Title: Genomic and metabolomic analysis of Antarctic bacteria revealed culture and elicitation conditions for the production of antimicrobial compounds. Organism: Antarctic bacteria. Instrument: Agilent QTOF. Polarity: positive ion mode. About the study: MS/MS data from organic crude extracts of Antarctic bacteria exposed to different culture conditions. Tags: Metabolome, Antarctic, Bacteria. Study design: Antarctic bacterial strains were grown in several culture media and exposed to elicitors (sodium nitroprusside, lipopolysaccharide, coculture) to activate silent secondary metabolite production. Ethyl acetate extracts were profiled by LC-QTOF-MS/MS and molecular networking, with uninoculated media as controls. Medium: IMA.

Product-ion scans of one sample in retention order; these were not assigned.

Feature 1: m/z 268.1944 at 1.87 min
strong (>30%): 66.0387 77.0306 80.0406 91.0443 118.0515 166.0466 167.0542 168.0602
medium (5-30%): 51.0169 65.0317 75.0138 78.0348 92.0464 93.0470 107.0463 115.0421 117.0440 119.0594 127.0411 128.0491 129.0548 132.0535 139.0372 141.0487 154.0470 169.0659 182.0749 183.0679

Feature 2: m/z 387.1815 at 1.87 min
strong (>30%): 77.0304 79.0452 105.0590
medium (5-30%): 51.0168 80.0510 91.0432 103.0430 106.0613
weak (<5%): 78.0348 93.0604

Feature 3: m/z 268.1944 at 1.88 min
strong (>30%): 77.0299 91.0439 118.0527 166.0440 167.0532 168.0610
medium (5-30%): 51.0169 53.0316 65.0306 66.0382 67.0404 80.0395 92.0481 94.0493 106.0523 119.0394 119.0551 127.0408 128.0477 130.0590 133.0614 139.0371 141.0375 141.0521 156.0610 169.0695 182.0745 183.0714

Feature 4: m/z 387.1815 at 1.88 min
strong (>30%): 77.0300 79.0451 105.0581
medium (5-30%): 51.0166 80.0478 91.0437 103.0428 106.0605
weak (<5%): 104.0489

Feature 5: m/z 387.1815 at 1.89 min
strong (>30%): 77.0293 79.0448 105.0576
medium (5-30%): 80.0476 91.0425 103.0422 106.0609
weak (<5%): 51.0150

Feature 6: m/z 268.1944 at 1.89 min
strong (>30%): 77.0303 78.0372 91.0441 117.0434 118.0511 167.0552 168.0644
medium (5-30%): 51.0183 53.0336 63.0156 65.0304 66.0397 67.0409 79.0436 80.0409 89.0286 91.0309 107.0479 108.0501 115.0400 119.0555 129.0611 155.0514 166.0479 169.0355 169.0634 182.0649 183.0728

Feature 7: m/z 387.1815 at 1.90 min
strong (>30%): 77.0306 79.0449 105.0582
medium (5-30%): 51.0181 103.0424 106.0620
weak (<5%): 66.0370

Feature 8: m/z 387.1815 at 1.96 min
strong (>30%): 77.0299 79.0451 105.0580
medium (5-30%): 78.0322 80.0481 91.0432 103.0428 106.0611

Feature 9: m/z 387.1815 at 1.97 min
strong (>30%): 77.0296 79.0453 103.0427 105.0579
medium (5-30%): 51.0158 65.0321 80.0471 91.0436 106.0597
weak (<5%): 78.0335

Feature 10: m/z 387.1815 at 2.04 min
strong (>30%): 77.0303 79.0456 105.0587
medium (5-30%): 51.0170 78.0318 91.0435 103.0421 106.0617
weak (<5%): 65.0320 104.0479

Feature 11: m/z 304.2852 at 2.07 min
strong (>30%): 56.0432 57.0635 88.0664
medium (5-30%): 55.0471 61.0396 89.0681 153.0983 207.0712 257.0487

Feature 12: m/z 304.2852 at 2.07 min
strong (>30%): 56.0433 57.0641 74.0487 88.0659
medium (5-30%): 58.0688 68.0424 77.0263 81.0347 89.0287 139.0242 190.2019 207.0662

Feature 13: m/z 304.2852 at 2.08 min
strong (>30%): 56.0437 57.0635
medium (5-30%): 60.0369 86.0525 88.0656 91.0462 105.0302 116.0413 122.0808 140.0294 172.0656 204.0478 208.0525

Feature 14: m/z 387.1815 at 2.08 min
strong (>30%): 77.0298 79.0451 105.0583
medium (5-30%): 103.0425 106.0612
weak (<5%): 78.0331

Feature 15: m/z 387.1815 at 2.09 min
strong (>30%): 77.0306 79.0450 105.0583
medium (5-30%): 51.0179 91.0445 103.0425 106.0603
weak (<5%): 65.0313

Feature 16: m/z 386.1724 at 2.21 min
strong (>30%): 88.0214 186.0351 224.0343
medium (5-30%): 72.9988 77.0368 105.0697 140.0558 168.0684 173.0272 181.0746 185.0307 192.9875 201.0456 212.0364 213.0484 214.0448 218.0086 225.0420 226.0260 231.0103 240.0702 244.0124 245.0217 247.0154 253.0626 256.0096 257.0164 285.0345

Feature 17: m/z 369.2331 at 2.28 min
strong (>30%): 165.0697 180.0809 267.1049
medium (5-30%): 104.0491 117.0549 140.0489 152.0608 153.0688 163.0551 164.0638 166.0719 181.0821 193.0889 206.0808 207.0913 208.0977 239.0876 241.0853 256.1113 266.0964 268.1031 269.1063 282.1104 284.1235
weak (<5%): 90.0479 91.0574 209.0978 283.1292

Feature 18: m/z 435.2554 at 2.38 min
strong (>30%): 257.0945
medium (5-30%): 256.0854 258.0971 349.1447
weak (<5%): 128.0580 350.1483

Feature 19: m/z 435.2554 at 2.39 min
strong (>30%): 257.0945
medium (5-30%): 256.0840 258.0975 349.1447
weak (<5%): 167.0703 350.1516

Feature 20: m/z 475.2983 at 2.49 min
strong (>30%): 57.0799 77.0516
medium (5-30%): 55.0648 78.0539 91.0703 95.0643 132.1117 151.0781 153.0953 154.0962 175.0453 215.0638 251.0896
weak (<5%): 58.0842 152.0865 159.0364

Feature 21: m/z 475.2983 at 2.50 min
strong (>30%): 57.0798 77.0509
medium (5-30%): 58.0821 91.0709 105.0852 153.0961 215.0623 251.0879
weak (<5%): 55.0620 95.0679 104.0787 132.1143 147.1407 152.0886 157.0305

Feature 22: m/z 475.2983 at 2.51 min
strong (>30%): 57.0795 77.0512
medium (5-30%): 58.0823 91.0694 95.0647 152.0884 153.0973 157.0281 175.0419 215.0576 251.0867
weak (<5%): 51.0320 78.0561 79.0664 117.0894 130.0838 132.1124

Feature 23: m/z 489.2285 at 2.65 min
strong (>30%): 105.0591
medium (5-30%): 77.0302 79.0452 91.0446 103.0430 106.0622

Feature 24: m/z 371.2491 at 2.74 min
strong (>30%): 339.1867 340.1892
medium (5-30%): 157.0882 158.0954 184.1131 325.1697
weak (<5%): 182.0948

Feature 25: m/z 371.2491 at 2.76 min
strong (>30%): 339.1854 340.1877
medium (5-30%): 157.0872 158.0954 182.0957 184.1113 198.1241 325.1667 341.1921
weak (<5%): 91.0510 115.0516 143.0718 159.0978 168.0782 181.0823 324.1624

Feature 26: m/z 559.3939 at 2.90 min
strong (>30%): 158.0955 198.1273 199.1344 371.2476 514.3168 515.3198
medium (5-30%): 157.0829 170.0960 172.1101 174.1277 182.0930 184.1096 315.1840 316.1886 340.1915 341.1982 342.2011 355.2156 356.2223 357.2267 358.2330 372.2477 484.2697 498.2863 499.2986 500.2960 513.3096 528.3347

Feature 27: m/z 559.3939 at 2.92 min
strong (>30%): 158.0938 198.1268 341.2029 356.2200 371.2459 514.3187
medium (5-30%): 72.0443 144.0815 157.0880 170.0958 172.1073 174.1259 184.1117 199.1362 214.1593 315.1847 316.1837 342.2015 355.2144 357.2324 372.2485 472.2717 485.2764 498.2938 512.3027 515.3271 528.3410 530.3404

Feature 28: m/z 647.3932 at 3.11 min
strong (>30%): 93.0678 105.0676 111.0466 517.1507
medium (5-30%): 106.0715
weak (<5%): 121.0629

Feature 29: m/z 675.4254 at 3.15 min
strong (>30%): 69.0328 107.0834 108.0846 119.0839 133.1004 134.0974 135.0809 158.0979 159.1033 174.1295
medium (5-30%): 70.0362 86.0306 118.0630 120.0852 159.0856 183.0872 212.1237 285.1370 304.1971 317.1981 675.4323
